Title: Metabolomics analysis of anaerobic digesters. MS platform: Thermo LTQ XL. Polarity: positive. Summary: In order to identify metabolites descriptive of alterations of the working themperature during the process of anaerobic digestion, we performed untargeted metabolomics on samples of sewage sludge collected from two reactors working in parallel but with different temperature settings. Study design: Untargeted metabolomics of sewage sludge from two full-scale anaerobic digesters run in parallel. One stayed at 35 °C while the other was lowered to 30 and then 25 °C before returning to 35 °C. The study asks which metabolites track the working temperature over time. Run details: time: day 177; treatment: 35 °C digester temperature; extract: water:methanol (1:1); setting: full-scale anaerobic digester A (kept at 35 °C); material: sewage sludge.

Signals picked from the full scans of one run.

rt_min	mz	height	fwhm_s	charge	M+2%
5.43	306.263	1.3e4	46	-	-
5.43	112.895	1.0e4	23	-	-
5.43	99.055	7.3e3	15	-	-
5.45	165.109	9.7e3	7	-	-
5.45	81.044	9.1e3	31	-	-
5.45	300.201	7.9e3	29	-	-
5.46	114.091	1.4e4	16	-	-
5.48	60.044	3.7e5	21	1	-
5.48	59.060	3.2e5	10	-	-
5.49	73.039	1.0e4	49	-	-
5.51	60.044	3.8e5	5	1	-
5.52	69.044	2.9e5	5	-	-
5.52	286.106	1.8e4	11	-	-
5.52	269.106	8.5e3	17	-	-
5.54	88.075	3.6e5	15	-	-
5.54	269.080	5.6e4	59	-	-
5.54	79.988	2.0e4	5	-	-
5.54	371.298	1.0e4	28	-	-
5.55	251.069	1.4e4	57	-	-
5.57	165.113	1.6e4	11	-	-
5.57	325.072	8.8e3	24	-	-
5.59	69.044	2.9e5	5	-	-
5.62	350.326	9.1e3	31	-	-
5.63	74.096	4.7e4	41	-	-
5.63	268.097	1.8e4	7	-	-
5.63	210.079	8.6e3	54	-	-
5.65	69.044	3.5e5	22	-	-
5.65	165.113	1.8e4	5	-	-
5.66	112.050	5.2e4	6	-	-
5.66	388.254	2.9e4	38	-	-
5.66	206.024	1.1e4	43	-	-
5.66	73.039	7.8e3	26	-	-
5.68	288.110	8.1e4	54	-	-
5.68	307.035	1.3e4	29	-	-
5.69	177.032	7.1e4	55	-	-
5.69	286.106	1.6e4	7	-	-
5.69	368.028	1.3e4	31	-	-
5.69	113.071	1.2e4	14	-	-
5.69	145.097	8.0e3	55	-	-
5.71	69.044	2.9e5	5	-	-
5.71	214.988	1.0e4	49	-	-
5.71	409.183	8.9e3	24	-	-
5.72	118.086	3.1e4	22	-	-
5.72	114.091	1.2e4	8	-	-
5.72	326.065	1.2e4	26	-	-
5.72	284.222	1.0e4	15	-	-
5.74	69.044	3.3e5	5	1	-
5.74	60.044	3.1e5	5	-	-
5.74	414.321	4.4e4	98	-	-
5.74	113.045	7.1e3	69	-	-
5.75	96.921	2.0e4	11	-	-
5.75	286.128	8.2e3	27	-	-
5.75	193.143	7.6e3	11	-	-
5.77	144.982	1.3e5	65	-	-
5.77	105.042	3.3e4	24	-	-
5.77	112.896	1.5e4	16	-	-
5.77	141.065	1.0e4	13	-	-
5.77	227.128	9.2e3	15	-	-
5.77	89.079	8.8e3	36	-	-
5.78	300.965	1.1e4	46	-	-
5.80	286.108	1.6e4	5	-	-
5.80	288.117	1.4e4	5	-	-
5.80	325.073	1.4e4	24	-	-
5.80	286.099	8.4e3	15	-	-
5.81	182.948	2.8e4	7	-	-
5.81	131.081	9.7e3	49	-	-
5.81	79.991	9.0e3	6	-	-
5.81	61.047	7.5e3	6	-	-
5.81	114.892	7.2e3	31	-	-
5.83	165.109	1.3e4	27	-	-
5.83	344.228	7.7e3	11	-	-
5.85	223.038	7.7e3	49	-	-
5.86	88.075	3.2e5	15	-	-
5.86	288.253	1.1e4	41	-	-
5.86	364.091	1.1e4	23	-	-
5.86	228.195	9.5e3	54	-	-
5.86	571.220	9.2e3	22	-	-
5.88	146.980	5.0e4	59	-	-
5.88	166.974	1.7e4	14	-	-
5.88	356.352	1.2e4	5	-	-
5.88	326.068	1.1e4	16	-	-
5.88	391.284	7.4e3	17	-	-
5.91	83.060	3.4e4	72	-	-
5.91	328.320	1.8e4	40	-	-
5.91	286.129	8.1e3	12	-	-
5.92	69.044	3.6e5	5	-	-
5.92	60.044	3.4e5	5	-	-
5.92	165.113	3.1e4	15	-	-
5.92	112.895	1.9e4	22	-	-
5.92	152.959	1.5e4	18	-	-
5.94	104.992	3.6e4	5	-	-
5.94	168.933	1.0e4	14	-	-
5.94	441.343	7.5e3	5	-	-
5.95	515.243	2.1e4	8	-	-
5.95	200.902	1.9e4	51	-	-
5.95	386.238	1.3e4	37	-	-
5.95	267.172	9.5e3	31	-	-
5.95	397.296	7.6e3	4	-	-
5.95	99.055	7.3e3	32	-	-
5.95	89.034	7.1e3	21	-	-
5.97	302.305	4.3e4	53	-	-
5.97	286.120	2.4e4	6	-	-
5.97	268.097	1.8e4	19	-	-
5.97	164.107	1.4e4	6	-	-
5.97	553.209	1.3e4	25	-	-
5.97	289.113	1.1e4	5	-	-
5.98	111.066	3.4e4	9	-	-
5.98	198.922	1.8e4	5	-	-
5.98	114.091	1.4e4	32	-	-
5.98	129.065	1.0e4	47	-	-
6.00	95.024	8.2e3	15	-	-
6.01	378.321	1.0e4	19	-	-
6.03	325.072	1.6e4	7	-	-
6.03	546.398	1.0e4	15	-	-
6.03	404.248	1.0e4	36	-	-
6.04	143.081	1.6e4	16	-	-
6.04	200.023	1.4e4	5	-	-
6.06	184.928	1.3e4	45	-	-
6.07	288.118	1.5e4	7	-	-
6.07	124.087	1.2e4	5	-	-
6.09	166.097	9.0e3	58	-	-
6.10	60.044	2.7e5	15	-	-
6.10	330.336	1.6e4	59	-	-
6.10	113.047	8.8e3	17	-	-
6.12	69.044	3.1e5	9	-	-
6.12	324.069	2.0e5	48	1	-
6.12	113.071	2.1e4	4	-	-
6.12	140.001	1.8e4	31	-	-
6.12	274.281	1.1e4	13	-	-
6.12	164.113	1.0e4	13	-	-
6.12	138.091	7.6e3	16	-	-
6.13	266.053	6.8e4	29	-	-
6.13	112.895	2.8e4	28	-	-
6.13	274.279	1.9e4	18	-	-
6.13	303.308	9.6e3	38	-	-
6.13	371.335	8.7e3	17	-	-
6.13	391.224	8.5e3	45	-	-
6.13	398.001	7.1e3	28	-	-
6.15	152.056	2.0e5	8	-	-
6.15	513.203	2.0e4	24	-	-
6.15	105.042	1.9e4	8	-	-
6.15	114.892	7.5e3	46	-	-
6.15	284.991	7.5e3	9	-	-
6.18	98.918	8.4e3	25	-	-
6.18	138.091	7.4e3	9	-	-
6.19	372.347	3.4e4	46	-	-
6.19	113.053	3.3e4	18	-	-
6.21	339.141	4.0e4	20	-	-
6.21	432.280	3.6e4	16	1	-
6.21	120.966	2.2e4	5	-	-
6.21	166.107	1.1e4	7	-	-
6.21	453.209	9.4e3	22	-	-
6.22	287.116	5.5e4	27	-	-
6.22	113.070	2.3e4	36	-	-
6.24	268.097	1.2e4	22	-	-
6.24	140.001	1.1e4	7	-	-
6.26	111.066	2.5e4	6	-	-
6.26	195.122	1.7e4	4	-	-
6.29	165.109	3.7e4	22	-	-
6.29	124.086	2.6e4	28	-	-
6.29	250.079	2.0e4	22	-	-
6.30	101.071	1.1e5	16	-	-
6.32	286.150	8.8e4	18	1	-
6.32	276.280	1.1e4	33	-	-
6.32	325.073	9.0e3	18	-	-
6.33	153.059	1.1e4	30	-	-
6.33	164.106	1.0e4	8	-	-
6.33	382.028	7.1e3	12	-	-
6.35	370.331	2.6e4	45	-	-
6.35	112.052	2.0e4	9	-	-
6.35	286.108	8.8e3	5	-	-
6.36	104.992	3.8e4	16	-	-
6.36	379.147	1.1e4	16	-	-
6.36	430.264	9.0e3	44	-	-
6.36	411.321	8.4e3	20	-	-
6.36	268.052	7.1e3	12	-	-
6.38	120.966	2.2e4	11	-	-
6.38	96.921	1.9e4	32	-	-
6.38	522.595	1.2e4	15	-	-
6.38	378.321	8.0e3	37	-	-
6.39	114.091	1.6e4	30	-	-
6.39	113.071	1.3e4	7	-	-
6.39	448.274	1.2e4	22	-	-
6.39	550.627	1.0e4	8	-	-
6.41	471.182	1.6e4	23	-	-
6.41	495.193	1.4e4	20	-	-
6.41	300.202	8.9e3	7	-	-
6.42	60.044	3.0e5	6	-	-
6.42	152.056	2.3e5	11	-	-
6.42	318.300	2.5e4	24	1	-
6.42	479.275	7.6e3	17	-	-
6.44	165.109	3.4e4	11	-	-
6.44	475.308	1.4e4	5	-	-
6.45	254.175	1.8e4	15	-	-
6.45	120.966	1.0e4	25	-	-
6.45	363.141	8.1e3	6	-	-
6.50	64.015	2.1e5	5	-	-
6.50	111.066	2.2e4	8	-	-
6.50	475.353	7.3e3	5	-	-
6.51	152.056	3.0e5	10	-	-
6.53	190.012	1.3e4	9	-	-
6.54	491.298	3.5e5	13	1	7
6.54	306.059	7.0e4	25	1	-
6.54	348.052	7.1e3	10	-	-
6.56	268.104	1.4e5	36	1	-
6.56	511.395	1.2e5	16	1	-
6.56	475.314	3.8e4	7	-	-
6.56	475.310	2.4e4	8	-	-
6.56	290.085	2.3e4	7	-	-
6.56	83.060	1.7e4	19	-	-
6.56	344.227	9.2e3	53	-	-
6.56	435.326	8.0e3	13	-	-
6.57	326.378	4.1e4	7	-	-
6.57	114.091	1.8e4	24	-	-
6.57	459.350	1.3e4	39	-	-
6.57	475.299	1.1e4	11	-	-
6.59	165.109	3.6e4	9	-	-
6.60	476.305	4.0e4	13	1	-
6.60	81.988	1.1e4	12	-	-
6.60	326.157	9.9e3	21	-	-
6.62	111.066	3.2e4	15	-	-
6.62	497.234	1.7e4	12	-	-
6.62	113.070	8.6e3	16	-	-
6.63	356.388	1.6e4	7	-	-
6.63	96.921	1.2e4	11	-	-
6.63	325.072	9.0e3	25	-	-
6.63	223.074	8.6e3	10	-	-
6.63	286.310	8.2e3	9	-	-
6.65	101.070	2.0e5	9	-	-
6.65	360.222	1.4e4	29	-	-
6.65	363.141	1.0e4	12	-	-
6.65	282.048	9.7e3	17	-	-
6.65	117.113	9.4e3	6	-	-
6.66	79.989	2.8e5	12	-	-
6.66	406.202	1.9e5	19	1	-
6.66	332.331	1.6e4	8	-	-
6.66	274.237	1.4e4	26	-	-
6.66	246.242	1.1e4	7	-	-
6.66	496.419	9.2e3	10	-	-
6.66	373.351	8.7e3	14	-	-
6.66	124.094	7.3e3	7	-	-
6.68	165.109	4.9e4	8	1	-
6.68	244.092	4.6e4	20	-	-
6.68	302.268	1.0e4	14	-	-
6.68	344.167	8.9e3	11	-	-
6.68	288.116	8.6e3	6	-	-
6.70	136.940	1.2e4	59	-	-
6.70	381.151	1.0e4	18	-	-
6.70	546.399	8.4e3	36	-	-
6.71	118.086	5.8e4	44	-	-
6.71	304.299	5.3e4	7	1	-
6.73	60.044	3.1e5	10	-	-
6.73	358.342	4.3e4	6	1	-
6.73	342.212	2.6e4	23	-	-
6.73	474.289	1.1e4	4	-	-
6.73	267.172	7.9e3	24	-	-
6.74	300.289	1.0e5	8	1	-
6.74	286.118	1.6e4	12	-	-
6.76	223.075	7.0e3	18	-	-
6.77	276.280	6.1e4	5	-	-
6.77	274.256	2.8e4	14	-	-
6.77	60.063	1.5e4	13	-	-
6.77	124.087	1.1e4	10	-	-
6.77	359.371	9.0e3	26	-	-
6.77	365.178	7.9e3	25	-	-
6.79	274.285	2.7e4	20	-	-
6.79	334.295	8.5e3	7	-	-
6.80	274.266	8.1e4	14	-	-
6.80	274.405	2.3e4	15	-	-
6.82	274.294	2.2e4	14	-	-
6.82	474.291	8.0e3	13	-	-
6.82	79.029	7.7e3	14	-	-
6.83	272.258	5.1e4	9	1	60
6.83	274.263	3.1e4	17	-	-
6.83	330.311	1.6e4	11	-	-
6.83	643.468	8.3e3	8	-	-
6.85	274.249	1.8e4	10	-	-
6.85	274.302	1.2e4	13	-	-
6.85	146.093	8.8e3	18	-	-
6.86	368.425	8.9e4	10	1	-
6.88	275.271	3.1e4	11	-	-
6.88	258.242	2.0e4	6	-	-
6.88	556.405	1.3e4	8	2	-
6.88	391.352	8.6e3	15	-	-
6.89	111.066	2.1e4	11	-	-
6.89	275.269	2.0e4	10	-	-
6.91	274.208	1.9e4	14	-	-
6.91	340.393	1.3e4	8	-	-
6.91	498.363	1.0e4	14	-	-
6.91	614.446	8.9e3	4	-	-
6.92	242.284	2.2e5	22	1	-
6.92	165.109	5.3e4	5	-	-
6.92	520.331	4.6e4	10	1	-
6.92	284.098	4.4e4	9	-	-
6.92	274.291	2.2e4	12	-	-
6.92	541.260	1.7e4	5	-	-
6.92	527.383	1.6e4	6	2	-
6.92	585.425	1.1e4	10	-	-
6.92	247.246	1.1e4	20	-	-
6.92	212.118	9.5e3	20	-	-
6.92	329.324	7.3e3	33	-	-
6.92	171.143	7.1e3	17	-	-
6.94	287.116	5.5e4	18	1	-
6.94	176.139	2.7e4	46	-	-
6.94	312.362	1.4e4	4	-	-
6.94	523.301	1.1e4	9	-	-
6.94	260.258	7.7e3	11	-	-
6.95	60.044	3.4e5	8	-	-
6.95	79.989	2.4e5	5	-	-
6.95	123.091	1.2e5	30	-	-
6.95	358.367	3.6e4	33	-	-
6.95	114.091	1.6e4	22	-	-
6.95	131.162	8.6e3	28	-	-
6.95	82.052	8.5e3	23	-	-
6.97	322.054	1.2e4	18	-	-
6.98	178.125	7.5e3	24	-	-
7.00	318.300	3.3e5	13	1	2
7.00	246.242	6.5e4	13	-	-
7.00	274.268	5.7e4	5	-	-
7.00	330.336	4.4e4	23	1	-
7.00	357.355	8.6e3	13	-	-
7.00	346.331	7.8e3	17	-	-
7.01	328.320	3.7e4	28	-	-
7.01	284.331	1.8e4	6	-	-
7.01	303.308	1.4e4	26	-	-
7.01	117.113	1.2e4	22	-	-
7.03	225.134	9.9e3	28	-	-
7.03	518.316	8.7e3	22	-	-
7.04	371.334	1.3e4	23	-	-
7.04	325.072	1.0e4	8	-	-
7.07	244.263	9.0e4	9	1	-
7.07	302.305	8.4e4	27	-	-
7.07	356.352	2.8e4	31	-	-
7.07	362.326	1.2e4	10	-	-
7.07	260.222	1.2e4	21	-	-
7.07	166.113	8.5e3	8	-	-
7.07	113.071	8.4e3	20	-	-
7.09	372.347	6.1e4	22	1	-
7.09	228.268	1.9e4	6	-	-
7.09	364.091	7.5e3	14	-	-
7.10	60.044	3.2e5	5	-	-
7.10	411.321	1.3e4	14	-	-
7.10	256.299	8.7e3	12	-	-
7.10	153.090	8.5e3	21	-	-
7.10	267.171	8.1e3	23	-	-
7.10	83.060	7.3e3	9	-	-
7.12	165.109	9.3e4	16	-	-
7.12	88.075	8.4e4	31	-	-
7.12	370.331	4.9e4	22	-	-
7.12	120.966	1.2e4	5	-	-
7.12	371.265	1.1e4	17	-	-
7.12	399.358	7.6e3	12	-	-
7.13	393.247	1.3e4	16	-	-
7.13	378.321	1.0e4	27	-	-
7.13	260.257	9.7e3	8	-	-
7.15	200.237	3.0e4	10	-	-
7.15	429.318	1.9e4	14	-	-
7.15	112.895	1.8e4	29	-	-
7.15	479.276	1.6e4	4	-	-
7.15	262.201	1.6e4	18	-	-
7.15	214.252	1.6e4	10	-	-
7.15	164.171	9.2e3	27	-	-
7.16	435.250	1.3e4	52	-	-
7.16	344.166	1.2e4	28	-	-
7.16	337.126	9.1e3	11	-	-
7.18	60.044	3.4e5	7	-	-
7.18	64.015	2.4e5	14	-	-
7.18	287.116	9.0e4	23	-	-
7.18	218.211	4.0e4	13	-	-
7.18	289.256	1.4e4	18	-	-
7.18	536.326	1.2e4	25	-	-
7.18	415.324	9.9e3	32	-	-
7.19	186.221	5.1e4	5	-	-
7.21	564.357	2.7e4	17	-	-
7.21	258.279	2.2e4	13	-	-
7.21	302.268	1.6e4	5	-	-
7.21	316.321	9.7e3	25	-	-
7.22	246.206	2.0e5	23	1	-
7.22	523.301	9.5e3	15	-	-
7.24	123.091	2.3e5	24	-	-
7.24	288.253	7.7e4	17	-	-
7.24	334.295	4.2e4	8	1	-
7.24	204.141	8.9e3	19	-	-
7.24	83.060	7.5e3	6	-	-
7.25	165.109	8.3e4	4	-	-
7.25	325.072	1.5e4	18	-	-
7.25	212.086	8.5e3	17	-	-
7.27	79.989	3.1e5	12	-	-
7.27	230.251	1.8e4	4	-	-
7.27	526.430	8.3e3	33	-	-
7.28	585.287	1.1e4	17	-	-
7.28	546.399	7.5e3	12	-	-
7.30	60.044	3.8e5	4	-	-
7.30	274.237	1.9e4	21	-	-
7.30	114.091	1.6e4	21	-	-
7.31	326.305	1.5e4	5	-	-
7.33	321.151	1.7e4	23	-	-
7.33	81.044	1.3e4	45	-	-
7.33	286.273	1.1e4	7	-	-
7.33	163.968	7.8e3	5	-	-
